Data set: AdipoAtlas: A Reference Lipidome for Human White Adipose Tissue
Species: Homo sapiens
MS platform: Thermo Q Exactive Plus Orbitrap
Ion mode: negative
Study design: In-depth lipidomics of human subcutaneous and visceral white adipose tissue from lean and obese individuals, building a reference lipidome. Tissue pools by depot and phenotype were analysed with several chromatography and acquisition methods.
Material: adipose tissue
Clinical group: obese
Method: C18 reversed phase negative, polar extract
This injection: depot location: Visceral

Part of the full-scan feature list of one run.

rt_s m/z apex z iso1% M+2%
455 352.912 4.1e4 - - -
455 162.839 4.1e4 - - -
455 178.978 7.3e5 - - -
455 446.906 3.1e5 1 9 -
455 306.919 1.8e5 - - -
455 440.889 1.5e5 - - -
455 508.876 1.2e5 - - -
455 300.902 1.1e5 - - -
455 299.259 1.0e5 1 22 -
455 230.766 6.8e4 - - -
455 384.875 6.2e4 - - -
455 650.868 6.1e4 - - -
455 259.933 4.4e4 - - -
456 146.966 1.0e5 - - -
456 588.898 5.7e4 - - -
456 238.932 1.8e5 - - -
456 288.936 9.3e4 1 16 -
456 576.864 8.8e4 - - -
457 378.918 6.0e5 - - -
457 362.941 1.9e5 - - -
457 582.881 1.3e5 1 11 -
457 504.864 6.3e4 - - -
457 430.928 5.7e4 - - -
457 170.833 5.7e4 - - -
457 356.924 5.2e4 - - -
457 216.937 5.0e4 - - -
457 243.953 4.5e4 - - -
457 296.890 4.2e4 - - -
457 169.833 4.2e4 - - -
457 514.893 2.1e5 - - -
457 452.923 2.0e5 - - -
457 232.915 1.2e5 - - -
457 232.764 7.5e4 - - -
457 442.894 6.9e4 - - -
457 510.881 5.1e4 - - -
457 530.867 4.9e4 - - -
457 468.896 4.4e4 - - -
458 436.877 8.4e4 - - -
458 403.262 5.0e4 - - -
459 462.879 5.4e4 - - -
459 379.922 4.5e4 1 40 -
461 288.936 7.0e4 - - -
463 511.304 5.7e4 1 29 -
464 115.921 9.7e5 - - -
464 297.243 4.7e4 - - -
464 356.130 1.8e5 - - -
464 561.122 7.2e4 1 23 -
464 389.176 6.6e4 - - -
464 535.323 5.9e4 - - -
464 346.101 5.4e4 - - -
464 629.109 4.5e4 - - -
465 493.134 5.9e4 1 19 -
465 327.127 4.8e4 - - -
465 115.921 1.0e6 - - -
465 134.865 7.4e5 - - -
465 361.181 8.3e4 1 20 -
465 425.147 5.1e4 1 20 -
466 534.320 1.9e5 - - -
466 288.936 5.7e4 - - -
466 357.159 4.5e4 - - -
466 409.169 4.2e4 1 25 -
466 227.202 1.8e5 1 18 -
469 134.865 7.8e5 - - -
471 395.220 3.3e5 1 30 -
471 463.208 1.6e5 1 28 -
471 531.195 6.5e4 - - -
471 154.919 4.7e4 - - -
471 134.865 8.0e5 - - -
471 457.191 1.0e5 - - -
471 593.166 7.2e4 1 24 -
471 288.936 7.1e4 - - -
471 461.212 4.1e4 - - -
472 525.178 1.1e5 - - -
472 283.243 1.0e5 1 26 -
472 234.912 4.1e4 - - -
473 370.296 6.6e4 - - -
473 134.865 8.3e5 - - -
473 661.153 5.7e4 1 28 -
473 456.161 4.9e4 1 30 -
474 294.953 1.4e5 - - -
474 288.936 9.2e4 - - -
474 240.929 6.6e4 - - -
474 488.314 5.6e4 1 27 -
474 576.864 5.3e4 - - -
474 509.200 4.9e4 - - -
478 404.301 6.0e4 1 28 -
478 450.299 1.6e5 - - -
478 695.416 8.9e4 1 51 -
480 389.192 5.8e4 - - -
481 522.320 2.6e5 1 29 -
481 116.921 1.8e5 1 9 -
481 353.142 1.7e5 - - -
481 372.116 1.2e5 1 16 36
481 383.259 6.5e4 1 30 -
481 393.214 5.5e4 - - -
481 595.416 4.9e4 1 35 -
481 161.935 4.4e4 - - -
481 451.302 4.3e4 - - -
482 590.364 2.4e5 1 38 9
482 387.197 1.9e5 1 19 -
482 519.150 1.2e5 - - -
482 415.192 1.2e5 1 23 -
482 271.228 1.1e5 1 20 -
482 294.953 1.1e5 - - -
482 156.981 1.1e5 - - -
482 587.137 1.1e5 1 31 -
482 321.205 9.1e4 - - -
482 367.197 9.1e4 1 23 17
482 401.148 7.9e4 1 19 50
482 704.337 7.3e4 - - -
482 440.151 6.0e4 - - -
482 655.125 5.8e4 - - -
482 136.872 5.5e4 - - -
482 331.221 5.2e4 - - -
482 571.160 5.1e4 1 28 -
482 623.411 4.7e4 1 42 -
482 503.172 4.7e4 1 37 -
482 337.275 4.3e4 - - -
482 457.179 4.3e4 - - -
482 444.145 4.2e4 - - -
482 134.865 8.8e5 - - -
482 160.935 3.5e5 - - -
482 383.175 1.8e5 - - -
482 435.185 1.3e5 1 25 -
482 159.939 8.8e4 - - -
482 160.974 6.2e4 - - -
482 525.167 4.1e4 - - -
483 254.221 2.2e5 - - -
483 299.223 4.9e4 - - -
483 697.432 4.6e5 1 45 13
483 636.349 1.9e5 - - -
483 733.409 1.2e5 1 46 33
483 743.437 1.1e5 1 47 19
484 451.162 1.7e5 1 21 -
484 384.178 4.5e4 - - -
485 294.953 1.1e5 - - -
485 637.353 6.0e4 - - -
485 558.333 4.2e4 - - -
486 134.865 8.5e5 - - -
487 204.124 5.1e4 - - -
488 294.953 1.1e5 - - -
488 342.247 7.2e4 1 24 -
488 382.145 1.5e5 1 15 -
492 157.012 6.8e4 - - -
492 288.936 5.0e4 - - -
492 416.302 8.8e4 - - -
493 480.309 1.0e6 1 24 -
493 548.297 1.5e5 1 27 -
493 294.953 1.1e5 - - -
493 616.284 6.1e4 - - -
493 406.273 4.7e4 1 36 32
493 303.222 4.5e4 - - -
493 244.888 4.3e4 - - -
494 401.131 8.0e4 1 25 -
494 299.259 7.6e4 - - -
495 411.160 8.6e4 1 29 46
495 439.207 3.1e5 1 29 4
495 417.213 9.2e4 - - -
496 371.220 7.5e5 1 21 2
496 134.865 9.6e5 - - -
496 433.190 3.2e5 1 26 5
496 501.178 2.4e5 1 29 -
496 569.165 1.6e5 1 24 -
496 432.161 1.3e5 - - -
496 437.212 1.1e5 1 22 -
496 485.200 1.0e5 1 32 20
496 403.158 6.0e4 - - -
496 403.129 5.6e4 - - -
496 553.188 5.2e4 1 33 -
497 575.182 8.0e4 - - -
497 637.153 1.2e5 1 27 -
497 507.195 1.1e5 1 27 -
497 422.132 4.2e4 - - -
498 303.225 6.0e4 - - -
498 705.140 5.5e4 1 31 -
498 643.170 4.5e4 - - -
498 465.207 7.0e4 - - -
499 450.299 1.9e5 1 22 -
499 288.936 5.1e4 - - -
501 239.060 4.7e4 - - -
501 445.239 4.3e4 - - -
501 365.246 4.6e4 - - -
502 170.944 5.4e4 - - -
502 370.886 4.1e4 - - -
503 317.951 4.3e4 1 33 -
503 384.935 3.3e5 - - -
503 362.941 1.8e5 1 11 16
503 368.889 1.2e5 - - -
503 582.881 1.1e5 - - -
503 442.894 8.3e4 - - -
503 510.881 6.6e4 - - -
503 588.897 6.0e4 - - -
503 504.864 5.7e4 - - -
503 650.868 5.6e4 - - -
503 379.922 4.6e4 - - -
503 424.911 4.6e4 - - -
503 530.867 4.4e4 - - -
503 458.879 4.1e4 - - -
504 514.893 2.0e5 1 9 -
504 372.901 1.1e5 - - -
